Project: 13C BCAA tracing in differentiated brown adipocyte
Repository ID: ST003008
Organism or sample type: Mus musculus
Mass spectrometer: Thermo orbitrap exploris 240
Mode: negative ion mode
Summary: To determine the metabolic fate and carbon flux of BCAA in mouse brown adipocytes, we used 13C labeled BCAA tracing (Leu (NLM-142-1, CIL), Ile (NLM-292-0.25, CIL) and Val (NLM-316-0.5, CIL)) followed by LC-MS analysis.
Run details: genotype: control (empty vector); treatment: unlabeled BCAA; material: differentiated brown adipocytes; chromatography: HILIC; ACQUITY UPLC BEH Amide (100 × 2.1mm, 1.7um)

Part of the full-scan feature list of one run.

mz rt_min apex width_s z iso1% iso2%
96.970 8.18 7.0e5 20 - - -
87.009 8.18 3.3e5 16 - - -
402.995 8.18 3.0e5 4 - - -
518.984 8.18 1.2e5 6 - - -
282.958 8.18 9.2e4 15 - - -
191.025 8.20 3.2e5 29 - - -
289.116 8.20 2.4e5 4 - - -
441.033 8.20 1.5e5 5 - - -
202.085 8.20 9.2e4 34 - - -
292.995 8.20 8.1e4 5 - - -
260.976 8.21 1.2e5 20 - - -
237.989 8.21 1.0e5 8 - - -
112.986 8.22 9.1e5 18 - - -
140.012 8.22 4.1e5 5 - - -
222.015 8.22 2.4e5 7 - - -
610.113 8.22 1.6e5 4 - - -
304.018 8.22 1.0e5 8 - - -
259.971 8.22 9.9e4 7 - - -
172.958 8.24 6.8e5 13 - - -
111.020 8.24 9.8e4 210 - - -
259.023 8.25 4.1e5 4 - - -
495.957 8.25 1.4e5 4 - - -
292.947 8.28 7.7e5 3 - - -
601.009 8.28 4.2e5 2 - - -
622.991 8.28 1.8e5 3 - - -
289.010 8.28 1.6e5 3 - - -
270.986 8.28 1.0e5 5 - - -
371.929 8.28 1.0e5 6 - - -
184.986 8.30 3.2e5 7 - - -
314.976 8.30 1.9e5 2 - - -
273.002 8.30 1.1e5 4 - - -
168.991 8.30 8.1e4 14 - - -
527.971 8.32 1.1e6 4 1 9 -
294.994 8.32 1.0e6 29 - - -
173.009 8.32 4.2e5 20 - - -
191.015 8.32 3.3e5 14 - - -
549.953 8.32 3.3e5 4 1 14 -
96.960 8.32 2.9e5 7 - - -
293.997 8.32 2.8e5 29 - - -
625.950 8.32 1.7e5 4 - - -
587.979 8.32 1.5e5 3 1 17 -
347.002 8.32 1.4e5 4 - - -
310.958 8.32 1.4e5 4 - - -
583.966 8.32 1.3e5 3 - - -
582.118 8.32 1.3e5 2 - - -
543.945 8.32 9.7e4 4 - - -
647.930 8.32 9.4e4 5 - - -
201.026 8.33 1.5e5 110 1 15 -
134.047 8.33 1.4e5 51 - - -
576.027 8.33 1.3e5 3 - - -
164.021 8.33 9.1e4 7 - - -
386.929 8.33 7.9e4 3 - - -
234.941 8.35 1.2e6 8 1 3 -
136.965 8.35 6.1e5 8 - - -
312.919 8.35 3.5e5 10 - - -
408.958 8.35 2.3e5 3 - - -
422.087 8.35 2.3e5 3 - - -
594.039 8.35 9.4e4 2 - - -
119.035 8.36 4.0e5 7 1 7 -
400.956 8.36 1.4e5 4 - - -
141.017 8.37 1.2e6 7 - - -
155.002 8.37 1.1e6 35 - - -
172.958 8.37 5.6e5 9 - - -
521.984 8.37 4.1e5 4 1 9 -
174.947 8.37 3.5e5 15 - - -
256.970 8.37 2.3e5 3 - - -
543.965 8.37 9.4e4 2 - - -
212.981 8.37 8.9e4 3 - - -
313.924 8.39 3.1e5 4 - - -
742.069 8.40 1.0e5 3 - - -
333.029 8.40 9.2e4 3 - - -
611.145 8.41 1.1e6 3 1 22 7
521.000 8.41 7.5e5 4 1 10 -
372.961 8.41 7.2e5 4 - - -
502.989 8.41 5.2e5 4 1 12 -
503.973 8.41 4.4e5 3 1 11 -
305.069 8.41 3.2e5 4 - - -
504.943 8.41 2.8e5 4 - - -
633.127 8.41 2.4e5 4 - - -
667.065 8.41 2.0e5 4 - - -
542.981 8.41 1.6e5 4 - - -
394.943 8.41 1.4e5 4 - - -
452.000 8.41 1.1e5 4 - - -
669.060 8.41 1.0e5 3 - - -
256.902 8.41 9.7e4 9 - - -
526.925 8.41 8.7e4 3 - - -
202.073 8.41 7.9e4 14 - - -
191.023 8.43 6.2e5 3 - - -
242.080 8.43 4.2e5 10 1 10 -
373.945 8.43 2.7e5 4 - - -
276.942 8.43 9.1e4 7 - - -
455.996 8.43 8.4e4 3 - - -
298.913 8.44 1.0e6 3 - - -
232.952 8.44 6.7e5 8 - - -
316.924 8.44 4.9e5 4 - - -
174.947 8.44 4.6e5 4 - - -
87.009 8.44 3.0e5 7 - - -
518.984 8.44 2.3e5 10 1 14 -
372.913 8.44 1.7e5 4 - - -
168.043 8.44 1.5e5 10 - - -
